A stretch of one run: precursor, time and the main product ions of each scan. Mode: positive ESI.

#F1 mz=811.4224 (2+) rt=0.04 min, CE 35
# Ion m/z  I (%)
1222.713  7
1221.813  5
1166.531  7
1165.526  17
1164.439  7
1066.487  5
1065.571  5
995.450  3
793.569  11
789.025  8
788.267  21
737.449  25
736.720  100
728.078  8
723.664  4
722.884  13
680.977  12
680.181  53
666.977  4
666.201  10

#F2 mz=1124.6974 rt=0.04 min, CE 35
# Ion m/z  I (%)
1106.683  22
1105.806  16
1066.645  100
1065.604  60
1038.642  3
995.607  6
994.642  4

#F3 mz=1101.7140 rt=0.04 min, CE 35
# Ion m/z  I (%)
1083.586  27
1043.427  20
988.618  4
970.453  6
892.337  5
891.470  7
665.283  100
647.274  27
607.271  10
504.094  4
486.239  7
485.282  14
339.263  5

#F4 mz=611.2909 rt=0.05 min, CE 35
# Ion m/z  I (%)
593.291  4
592.294  3
579.250  9
578.187  29
450.229  25
449.242  100
448.189  39
437.185  12
436.270  9
399.221  21
398.236  91
397.243  40
369.205  9
368.187  5
366.214  10
365.217  6
237.182  3
236.133  5
196.113  6
195.085  12

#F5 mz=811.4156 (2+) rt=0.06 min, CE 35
# Ion m/z  I (%)
1222.587  6
1166.507  6
1165.525  20
1164.518  7
1066.460  7
1065.488  5
801.976  7
793.868  7
793.139  6
788.453  23
737.900  6
736.966  100
736.300  18
728.050  5
723.557  6
722.773  15
680.982  14
680.163  50
666.512  12
665.795  3

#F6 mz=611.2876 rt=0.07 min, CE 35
# Ion m/z  I (%)
593.316  5
579.293  12
578.190  27
450.299  31
449.230  100
448.206  42
438.307  5
437.136  14
436.161  7
435.291  3
399.228  26
398.227  88
397.244  41
369.184  10
368.201  6
367.239  4
366.221  12
365.283  6
237.261  4
236.140  6
196.127  6
195.103  13

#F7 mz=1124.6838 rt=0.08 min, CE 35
# Ion m/z  I (%)
1106.648  27
1105.684  24
1096.740  3
1095.630  4
1066.631  97
1065.655  100
1038.615  5
1037.642  4
995.661  7
994.569  8

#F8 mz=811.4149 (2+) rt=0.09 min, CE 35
# Ion m/z  I (%)
1222.580  12
1221.463  5
1166.688  9
1165.569  27
1164.590  11
1066.378  10
1065.442  7
995.468  4
994.329  4
802.343  3
794.380  6
793.759  12
788.914  8
788.294  18
737.586  48
736.723  100
728.171  6
723.576  5
722.929  18
682.616  4
681.392  6
680.517  60
679.899  22
667.096  7
666.142  18
538.322  5
439.333  4
308.180  3

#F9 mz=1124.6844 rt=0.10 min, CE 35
# Ion m/z  I (%)
1106.643  23
1105.770  10
1096.574  4
1066.647  100
1065.721  46
1038.647  5
995.586  7
994.639  3

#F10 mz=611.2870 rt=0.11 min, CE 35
# Ion m/z  I (%)
593.344  6
592.515  3
579.226  25
578.263  31
450.194  49
449.235  100
448.200  50
438.148  11
437.196  14
436.127  8
399.327  43
398.263  98
397.232  59
381.248  4
370.292  6
369.242  12
368.135  6
367.245  8
366.271  14
365.290  6
237.218  3
236.183  7
224.105  3
196.163  8
195.077  19

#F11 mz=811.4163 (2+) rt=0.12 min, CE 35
# Ion m/z  I (%)
1223.479  3
1222.567  9
1221.684  4
1166.541  7
1165.546  18
1164.656  12
1066.494  9
1065.487  6
995.416  5
801.849  6
794.407  6
793.657  8
789.168  8
788.352  18
737.490  39
736.724  100
728.000  5
722.842  14
680.485  59
679.775  14
666.913  5
666.238  14
439.075  3

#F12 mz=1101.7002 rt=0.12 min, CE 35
# Ion m/z  I (%)
1083.552  26
1043.466  21
988.418  3
970.429  5
892.365  5
891.421  7
745.193  3
665.260  100
647.227  24
632.315  3
607.250  9
504.202  4
486.285  8
485.245  15
391.226  3
339.174  6

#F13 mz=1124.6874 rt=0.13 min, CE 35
# Ion m/z  I (%)
1106.640  25
1105.658  25
1096.695  4
1095.627  3
1066.633  99
1065.666  100
1038.667  3
1037.654  4
995.619  6
994.575  7

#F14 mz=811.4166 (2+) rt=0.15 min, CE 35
# Ion m/z  I (%)
1222.623  7
1221.616  5
1166.572  7
1165.544  16
1164.595  9
1066.497  6
1065.382  4
995.505  4
802.108  4
793.623  13
788.642  28
787.883  5
737.513  31
736.751  100
727.963  7
723.566  6
722.729  11
680.930  20
680.124  52
666.477  11
665.733  4

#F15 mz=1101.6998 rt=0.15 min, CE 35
# Ion m/z  I (%)
1083.577  29
1043.398  21
988.426  5
970.302  4
892.353  3
891.356  5
665.265  100
647.236  28
607.243  8
504.041  4
486.267  7
485.235  17
339.197  6

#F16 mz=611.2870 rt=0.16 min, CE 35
# Ion m/z  I (%)
593.321  5
579.223  8
578.240  31
450.246  18
449.211  96
448.194  44
437.173  14
436.177  7
399.255  17
398.272  100
397.305  43
369.199  11
368.234  6
367.283  3
366.240  11
365.253  6
237.156  4
236.181  6
196.230  6
195.156  12
174.150  3

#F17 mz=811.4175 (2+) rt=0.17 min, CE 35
# Ion m/z  I (%)
1222.694  7
1221.598  3
1166.663  5
1165.618  18
1164.531  11
1066.489  7
1065.474  7
802.108  7
794.071  5
793.341  7
788.974  6
788.276  20
737.466  33
736.711  100
728.033  5
723.508  3
722.706  17
681.044  20
680.182  51
666.859  5
666.106  12

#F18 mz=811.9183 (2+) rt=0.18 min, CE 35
# Ion m/z  I (%)
1223.627  4
1222.603  9
1221.457  3
1166.582  13
1165.504  18
1164.447  8
1067.451  5
1066.545  8
1065.517  4
995.478  4
802.332  10
795.094  4
794.160  12
793.247  5
789.538  4
788.623  26
737.551  66
736.811  100
729.002  4
728.133  7
723.719  9
722.837  13
680.959  35
680.218  43
666.855  7
666.227  8

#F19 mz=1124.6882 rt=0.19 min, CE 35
# Ion m/z  I (%)
1106.685  22
1105.825  12
1096.649  4
1066.623  100
1065.669  44
1038.675  4
995.594  7
994.525  4

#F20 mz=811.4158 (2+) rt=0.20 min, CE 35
# Ion m/z  I (%)
1222.485  6
1221.595  5
1166.475  5
1165.505  15
1164.529  12
1066.469  5
1065.476  4
801.719  5
794.362  4
793.474  7
788.599  15
787.910  7
737.484  24
736.662  100
728.454  3
727.734  3
722.729  14
680.960  11
680.141  48
666.104  12

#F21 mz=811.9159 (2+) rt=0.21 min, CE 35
# Ion m/z  I (%)
1223.587  5
1222.460  6
1166.505  11
1165.542  18
1164.517  9
1067.532  4
1066.544  10
1065.484  5
995.461  3
802.192  11
794.624  7
793.690  9
788.603  24
737.451  74
736.736  100
728.182  7
723.042  15
681.482  8
680.551  60
679.780  8
671.982  3
667.025  9
666.246  11
308.207  4

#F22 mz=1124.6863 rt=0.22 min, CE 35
# Ion m/z  I (%)
1106.613  24
1105.688  24
1096.660  3
1066.624  86
1065.665  100
1038.629  3
995.604  6
994.574  7

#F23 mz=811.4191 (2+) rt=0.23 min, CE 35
# Ion m/z  I (%)
1223.721  3
1222.513  13
1221.522  7
1166.519  7
1165.554  27
1164.552  20
1066.566  7
1065.530  9
995.433  4
994.403  5
801.917  8
793.900  7
793.298  8
788.358  35
737.137  100
736.454  71
728.083  11
723.549  8
722.756  17
680.976  19
680.146  73
666.563  16
665.806  8
456.217  5
308.156  4

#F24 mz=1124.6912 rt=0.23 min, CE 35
# Ion m/z  I (%)
1106.689  24
1106.039  5
1096.669  4
1067.780  3
1066.673  100
1065.789  20
1038.718  6
995.571  7

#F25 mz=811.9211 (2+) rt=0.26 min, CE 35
# Ion m/z  I (%)
1223.602  5
1222.629  8
1221.710  4
1166.564  12
1165.625  17
1164.719  12
1067.538  4
1066.506  8
1065.535  6
995.488  6
802.185  9
794.540  5
793.709  12
789.478  4
788.622  32
737.463  71
736.742  100
728.591  5
723.063  18
681.015  25
680.272  57
666.943  9
666.176  13
308.256  3

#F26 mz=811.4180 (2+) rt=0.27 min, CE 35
# Ion m/z  I (%)
1223.648  3
1222.557  6
1221.676  6
1166.563  7
1165.584  17
1164.548  9
1066.523  6
1065.435  6
995.411  5
801.944  4
794.055  8
793.241  4
789.237  5
788.387  21
737.552  29
736.830  100
728.056  6
723.105  15
680.988  17
680.180  52
667.063  3
666.209  14

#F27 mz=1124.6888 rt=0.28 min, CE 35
# Ion m/z  I (%)
1106.664  26
1105.693  22
1096.744  4
1095.588  4
1066.647  100
1065.687  97
1038.712  4
1037.665  4
995.596  7
994.541  7

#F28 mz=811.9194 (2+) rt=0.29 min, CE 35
# Ion m/z  I (%)
1359.874  4
1223.621  6
1222.598  9
1166.570  18
1165.568  24
1164.557  10
1067.485  4
1066.479  13
1065.490  7
995.493  5
803.092  4
802.335  13
794.553  11
793.673  11
789.515  8
788.689  39
737.986  19
737.377  92
736.750  100
728.904  4
728.081  7
723.580  15
722.731  13
681.459  10
680.804  43
680.187  47
667.016  12
666.258  17

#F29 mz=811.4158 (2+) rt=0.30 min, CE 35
# Ion m/z  I (%)
1222.586  6
1221.477  4
1166.597  4
1165.603  12
1164.585  10
1066.422  4
1065.531  6
995.439  3
801.959  4
793.474  12
789.001  5
788.280  16
737.443  24
736.670  100
727.766  6
723.519  4
722.710  10
680.490  33
679.845  21
666.806  5
666.077  10

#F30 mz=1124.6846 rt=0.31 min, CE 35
# Ion m/z  I (%)
1106.692  22
1105.854  9
1096.669  3
1066.618  100
1065.582  31
1038.655  3
995.650  6

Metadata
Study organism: Brassica oleracea var. capitata
MS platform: LTQ-FT (Thermo Fisher Scientific)
This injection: tissue: leaf; organism: Brassica oleracea var. capitata; cultivar: Satsuki Jouou
Title: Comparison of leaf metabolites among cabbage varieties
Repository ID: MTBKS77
